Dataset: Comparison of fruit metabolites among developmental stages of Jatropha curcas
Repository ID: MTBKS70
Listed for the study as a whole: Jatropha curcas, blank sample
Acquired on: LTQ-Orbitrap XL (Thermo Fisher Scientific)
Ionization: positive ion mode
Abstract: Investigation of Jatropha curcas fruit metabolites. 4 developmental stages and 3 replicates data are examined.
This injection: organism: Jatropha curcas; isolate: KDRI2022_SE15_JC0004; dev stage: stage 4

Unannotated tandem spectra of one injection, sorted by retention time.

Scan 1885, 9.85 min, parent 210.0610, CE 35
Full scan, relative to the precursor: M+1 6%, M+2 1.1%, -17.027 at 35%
174.921 : 10
191.039 : 4
192.883 : 100

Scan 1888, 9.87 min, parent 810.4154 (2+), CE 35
666.142 : 18
680.175 : 63
681.030 : 12
722.901 : 21
736.361 : 42
737.025 : 100
788.220 : 17
793.735 : 8
802.108 : 65
1065.344 : 9
1066.417 : 9
1164.437 : 18
1165.476 : 22
1222.532 : 8

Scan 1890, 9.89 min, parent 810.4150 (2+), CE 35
665.792 : 8
666.555 : 10
679.810 : 26
680.518 : 29
722.413 : 8
723.113 : 9
736.597 : 100
737.575 : 17
788.133 : 16
801.725 : 14
1065.439 : 9
1164.430 : 20
1165.527 : 12
1221.490 : 7

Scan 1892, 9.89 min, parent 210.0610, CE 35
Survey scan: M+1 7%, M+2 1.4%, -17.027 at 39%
175.081 : 8
191.103 : 7
192.876 : 100

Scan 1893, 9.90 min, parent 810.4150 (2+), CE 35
666.106 : 14
680.068 : 46
680.894 : 7
722.340 : 6
723.151 : 7
736.609 : 100
737.547 : 15
787.788 : 8
788.581 : 11
801.801 : 22
1065.419 : 8
1164.392 : 18
1165.496 : 12
1221.479 : 7

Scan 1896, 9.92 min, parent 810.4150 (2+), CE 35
666.028 : 12
679.849 : 25
680.630 : 23
722.601 : 12
736.597 : 100
737.643 : 15
788.096 : 14
801.884 : 14
1065.449 : 8
1164.449 : 16
1165.500 : 11
1166.517 : 4
1221.459 : 7
1222.576 : 5

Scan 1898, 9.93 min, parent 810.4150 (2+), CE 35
679.784 : 38
680.502 : 43
722.547 : 17
736.307 : 100
736.948 : 58
737.574 : 30
787.846 : 16
788.628 : 17
801.782 : 40
802.586 : 11
1065.454 : 12
1164.429 : 28
1165.486 : 18
1221.442 : 12

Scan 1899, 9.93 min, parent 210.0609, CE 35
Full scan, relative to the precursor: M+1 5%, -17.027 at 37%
174.941 : 9
191.029 : 12
192.876 : 100

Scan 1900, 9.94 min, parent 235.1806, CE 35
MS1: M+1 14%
86.052 : 100
87.052 : 51
166.144 : 12

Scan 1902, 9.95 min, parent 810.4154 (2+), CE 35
666.094 : 13
680.054 : 49
681.062 : 10
722.665 : 14
736.536 : 100
737.515 : 19
788.022 : 14
788.806 : 5
793.676 : 6
801.915 : 15
1065.433 : 8
1164.424 : 17
1165.462 : 11
1221.440 : 7

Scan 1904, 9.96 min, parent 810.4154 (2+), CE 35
666.100 : 18
680.083 : 78
681.091 : 20
723.084 : 16
736.387 : 100
737.033 : 91
788.089 : 27
793.247 : 10
801.880 : 49
1065.442 : 12
1164.426 : 30
1165.482 : 19
1221.458 : 12
1222.563 : 11

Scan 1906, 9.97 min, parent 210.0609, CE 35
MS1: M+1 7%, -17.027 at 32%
175.063 : 8
193.008 : 100
194.040 : 4

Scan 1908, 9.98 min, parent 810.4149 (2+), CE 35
666.112 : 18
679.805 : 47
680.460 : 50
722.374 : 15
723.108 : 11
736.330 : 91
737.032 : 100
788.074 : 26
801.748 : 22
1065.418 : 14
1164.439 : 32
1165.436 : 16
1221.511 : 13
1222.477 : 9

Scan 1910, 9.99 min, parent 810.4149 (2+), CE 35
665.801 : 10
666.561 : 12
679.808 : 42
680.517 : 45
722.351 : 10
723.056 : 14
736.326 : 80
737.116 : 100
787.834 : 15
788.599 : 14
801.780 : 34
1065.445 : 13
1164.433 : 28
1165.484 : 17

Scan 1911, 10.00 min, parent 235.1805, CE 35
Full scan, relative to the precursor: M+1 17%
86.036 : 100
87.080 : 6

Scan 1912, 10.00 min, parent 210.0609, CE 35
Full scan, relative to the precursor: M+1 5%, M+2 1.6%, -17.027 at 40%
175.076 : 7
192.863 : 100
194.003 : 6

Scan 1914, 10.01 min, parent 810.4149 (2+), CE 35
665.823 : 10
666.495 : 13
680.092 : 82
680.854 : 9
722.623 : 22
736.340 : 100
737.128 : 100
787.876 : 15
788.504 : 12
801.768 : 21
1065.414 : 13
1164.420 : 32
1165.486 : 17
1221.492 : 12

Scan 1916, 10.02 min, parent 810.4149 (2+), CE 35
666.100 : 18
680.085 : 79
681.053 : 17
722.613 : 21
736.275 : 91
737.077 : 100
788.076 : 25
793.212 : 9
801.934 : 48
1065.471 : 13
1164.445 : 28
1165.435 : 18
1221.460 : 11
1222.484 : 8

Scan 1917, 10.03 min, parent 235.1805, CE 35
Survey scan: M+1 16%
86.045 : 100
87.053 : 6

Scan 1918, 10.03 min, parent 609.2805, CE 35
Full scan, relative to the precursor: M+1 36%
195.069 : 17
236.097 : 8
365.257 : 7
366.199 : 11
368.208 : 8
369.188 : 11
397.245 : 58
398.223 : 100
436.296 : 10
437.292 : 12
448.216 : 63
449.219 : 94
578.369 : 36
592.197 : 6

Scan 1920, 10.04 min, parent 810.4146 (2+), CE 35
666.100 : 13
679.834 : 32
680.549 : 25
722.546 : 12
736.558 : 100
737.567 : 17
788.049 : 15
793.323 : 5
801.738 : 13
1065.345 : 8
1164.412 : 19
1165.455 : 11
1221.500 : 8
1222.578 : 5

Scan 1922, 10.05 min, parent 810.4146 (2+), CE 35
666.109 : 12
679.795 : 27
680.534 : 29
722.618 : 12
736.606 : 100
737.577 : 18
787.769 : 8
788.518 : 10
801.814 : 24
802.566 : 7
1065.449 : 7
1164.437 : 18
1165.564 : 13
1221.495 : 6

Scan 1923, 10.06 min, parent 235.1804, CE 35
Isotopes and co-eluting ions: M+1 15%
86.048 : 100
87.052 : 6

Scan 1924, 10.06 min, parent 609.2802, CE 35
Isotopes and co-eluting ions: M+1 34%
195.084 : 15
196.172 : 6
236.134 : 8
365.171 : 7
366.223 : 14
368.226 : 5
369.266 : 9
397.242 : 56
398.224 : 100
436.251 : 10
437.286 : 11
448.217 : 55
449.213 : 92
578.245 : 31

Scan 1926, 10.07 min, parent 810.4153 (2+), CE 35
665.857 : 13
666.482 : 13
680.053 : 72
681.003 : 17
722.390 : 13
723.126 : 11
736.406 : 100
737.050 : 78
788.044 : 23
801.759 : 21
1065.320 : 11
1164.423 : 30
1165.484 : 16
1221.522 : 11

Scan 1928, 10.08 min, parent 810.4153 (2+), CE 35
665.774 : 7
666.503 : 8
679.800 : 29
680.494 : 31
722.339 : 7
723.096 : 8
736.575 : 100
737.509 : 22
788.471 : 15
802.087 : 31
1065.382 : 9
1164.446 : 17
1165.468 : 11
1221.538 : 7

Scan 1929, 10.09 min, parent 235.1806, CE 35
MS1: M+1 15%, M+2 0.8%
86.022 : 100

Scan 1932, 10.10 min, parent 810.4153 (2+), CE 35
666.124 : 12
680.031 : 51
681.067 : 10
722.578 : 9
736.551 : 100
737.591 : 16
788.048 : 15
793.573 : 6
801.684 : 14
1065.469 : 8
1164.451 : 20
1165.475 : 10
1221.375 : 7
1222.478 : 6

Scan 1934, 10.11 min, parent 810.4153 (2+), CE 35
665.815 : 6
666.561 : 8
680.085 : 46
681.056 : 11
722.456 : 7
723.084 : 9
736.628 : 100
737.655 : 21
788.082 : 15
801.954 : 30
1065.372 : 7
1164.437 : 19
1165.536 : 11
1221.500 : 6

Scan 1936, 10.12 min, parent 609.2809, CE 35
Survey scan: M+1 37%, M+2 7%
195.044 : 19
236.141 : 9
365.357 : 9
366.273 : 12
368.193 : 10
369.182 : 9
397.240 : 61
398.207 : 100
436.233 : 11
437.193 : 11
448.241 : 61
449.201 : 97
577.404 : 7
578.248 : 35

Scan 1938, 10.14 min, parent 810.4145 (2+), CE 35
666.036 : 21
679.772 : 47
680.381 : 36
681.010 : 18
722.624 : 22
736.385 : 100
737.071 : 85
787.875 : 15
788.549 : 13
801.747 : 21
1065.425 : 13
1164.433 : 31
1165.465 : 17
1221.459 : 10

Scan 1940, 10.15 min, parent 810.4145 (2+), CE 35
666.156 : 22
679.896 : 52
680.576 : 45
723.062 : 15
736.350 : 90
736.983 : 100
738.001 : 12
787.935 : 18
788.632 : 13
801.965 : 55
1065.375 : 13
1164.503 : 29
1165.421 : 16
1221.486 : 12

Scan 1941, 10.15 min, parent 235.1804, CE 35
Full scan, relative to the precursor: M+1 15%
86.040 : 100

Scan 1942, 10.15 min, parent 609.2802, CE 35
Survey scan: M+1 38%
195.147 : 21
236.134 : 10
365.164 : 10
366.212 : 15
368.302 : 10
369.169 : 9
397.186 : 71
398.257 : 99
436.259 : 13
437.175 : 12
448.177 : 78
449.222 : 100
577.204 : 8
578.256 : 38

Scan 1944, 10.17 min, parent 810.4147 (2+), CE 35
666.022 : 13
680.025 : 52
681.015 : 10
722.389 : 9
723.079 : 9
736.568 : 100
737.590 : 23
788.046 : 14
793.299 : 7
801.834 : 11
1065.463 : 8
1164.432 : 21
1165.527 : 13
1221.526 : 7

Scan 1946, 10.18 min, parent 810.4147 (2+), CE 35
666.108 : 19
680.070 : 83
681.058 : 18
722.556 : 19
736.293 : 100
736.916 : 87
737.563 : 28
788.064 : 32
801.824 : 43
802.502 : 10
1065.445 : 14
1164.408 : 33
1165.452 : 21
1221.451 : 14

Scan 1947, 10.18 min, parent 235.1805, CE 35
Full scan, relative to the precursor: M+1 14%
86.036 : 100
87.084 : 6

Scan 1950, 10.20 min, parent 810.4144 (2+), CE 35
665.820 : 7
666.651 : 8
679.796 : 23
680.549 : 34
722.595 : 12
736.552 : 100
737.531 : 21
788.017 : 15
793.479 : 7
801.696 : 13
1065.355 : 7
1164.385 : 17
1165.468 : 11
1221.584 : 6

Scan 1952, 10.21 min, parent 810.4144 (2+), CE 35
666.420 : 13
680.060 : 47
681.123 : 11
722.630 : 12
736.589 : 100
737.511 : 20
788.092 : 16
801.803 : 25
802.545 : 6
1065.368 : 8
1164.447 : 19
1165.462 : 12
1221.503 : 8
1222.542 : 6

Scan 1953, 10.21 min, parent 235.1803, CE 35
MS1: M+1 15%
86.068 : 100
87.092 : 7

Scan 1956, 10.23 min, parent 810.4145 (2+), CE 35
666.552 : 10
679.792 : 30
680.486 : 32
722.569 : 13
736.531 : 100
737.499 : 22
787.712 : 8
788.459 : 12
801.758 : 13
1065.342 : 7
1164.405 : 20
1165.527 : 13
1221.394 : 9
1222.610 : 6

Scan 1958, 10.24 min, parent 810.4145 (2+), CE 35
665.867 : 7
679.817 : 24
680.558 : 27
736.537 : 100
737.462 : 21
787.779 : 9
788.582 : 10
793.193 : 7
801.792 : 21
802.437 : 9
1065.360 : 7
1164.424 : 17
1165.508 : 11
1221.470 : 7

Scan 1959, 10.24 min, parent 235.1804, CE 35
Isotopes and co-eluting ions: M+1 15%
86.056 : 100
87.114 : 5

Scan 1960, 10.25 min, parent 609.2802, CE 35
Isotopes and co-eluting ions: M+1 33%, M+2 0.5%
195.160 : 18
236.123 : 8
365.239 : 10
366.237 : 12
368.220 : 9
369.305 : 10
397.254 : 64
398.269 : 100
436.192 : 11
437.189 : 14
448.259 : 68
449.210 : 94
577.379 : 8
578.279 : 36

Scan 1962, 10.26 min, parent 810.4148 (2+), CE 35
666.058 : 16
680.012 : 79
681.085 : 16
722.773 : 19
736.436 : 100
737.211 : 73
788.115 : 24
801.796 : 23
1065.477 : 14
1066.457 : 7
1164.441 : 27
1165.456 : 15
1221.461 : 10
1222.441 : 9

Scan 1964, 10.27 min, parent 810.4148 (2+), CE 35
666.516 : 7
679.805 : 25
680.468 : 29
722.635 : 11
736.594 : 100
737.615 : 20
787.818 : 7
788.459 : 9
801.784 : 25
802.483 : 9
1065.427 : 7
1164.382 : 18
1165.417 : 11
1221.553 : 6

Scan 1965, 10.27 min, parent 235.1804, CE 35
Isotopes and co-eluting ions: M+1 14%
86.064 : 100
87.121 : 5

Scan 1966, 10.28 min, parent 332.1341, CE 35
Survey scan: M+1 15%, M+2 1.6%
108.062 : 4
152.047 : 8
170.084 : 8
314.148 : 100

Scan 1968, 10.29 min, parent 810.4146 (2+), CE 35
665.797 : 8
666.574 : 6
679.821 : 28
680.590 : 32
722.583 : 11
736.563 : 100
737.512 : 21
787.821 : 8
788.499 : 10
801.747 : 15
1065.362 : 8
1164.422 : 19
1165.524 : 14
1221.467 : 10

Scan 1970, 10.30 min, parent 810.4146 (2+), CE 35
666.119 : 12
680.046 : 46
681.063 : 12
722.596 : 12
736.584 : 100
737.564 : 16
788.054 : 16
793.732 : 8
801.920 : 30
1065.346 : 8
1164.444 : 17
1165.507 : 10
1166.443 : 5
1221.494 : 6

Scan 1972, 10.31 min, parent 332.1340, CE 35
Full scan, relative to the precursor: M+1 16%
152.047 : 8
170.069 : 8
314.122 : 100

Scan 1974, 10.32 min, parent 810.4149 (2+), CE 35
665.781 : 8
666.416 : 6
679.787 : 27
680.621 : 32
722.355 : 6
723.074 : 10
736.593 : 100
737.567 : 14
787.805 : 8
801.715 : 13
1065.459 : 8
1164.402 : 20
1165.536 : 12
1221.467 : 7

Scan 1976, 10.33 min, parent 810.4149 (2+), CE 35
666.078 : 22
680.078 : 84
681.157 : 15
722.669 : 20
736.357 : 92
736.991 : 100
738.004 : 12
788.083 : 29
793.150 : 9
802.020 : 45
1065.357 : 15
1164.458 : 30
1165.489 : 18
1221.460 : 12

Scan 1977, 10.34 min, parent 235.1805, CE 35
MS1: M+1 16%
86.044 : 100
87.037 : 6

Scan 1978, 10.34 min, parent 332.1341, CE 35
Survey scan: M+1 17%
108.098 : 4
152.077 : 8
170.075 : 9
314.139 : 100

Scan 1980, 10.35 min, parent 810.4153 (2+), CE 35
666.067 : 22
680.044 : 82
681.063 : 19
722.632 : 20
727.934 : 8
736.368 : 100
737.150 : 97
788.034 : 28
793.186 : 9
801.814 : 26
1065.382 : 12
1164.445 : 35
1165.514 : 19
1221.502 : 14

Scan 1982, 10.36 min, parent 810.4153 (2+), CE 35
665.787 : 7
666.498 : 7
679.789 : 26
680.504 : 30
723.138 : 7
736.604 : 100
737.624 : 18
788.095 : 17
801.729 : 24
802.593 : 8
1065.412 : 7
1164.449 : 18
1165.502 : 12
1221.470 : 8

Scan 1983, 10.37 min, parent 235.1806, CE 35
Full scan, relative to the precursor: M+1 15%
86.038 : 100
87.064 : 6

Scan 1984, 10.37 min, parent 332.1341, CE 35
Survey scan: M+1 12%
108.078 : 4
152.129 : 9
170.101 : 9
314.130 : 100

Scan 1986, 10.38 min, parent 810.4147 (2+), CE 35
665.829 : 8
666.611 : 7
679.802 : 33
680.570 : 26
722.606 : 12
736.536 : 100
737.504 : 21
787.788 : 7
788.476 : 10
801.768 : 15
1065.474 : 9
1164.397 : 18
1165.447 : 13
1221.501 : 7
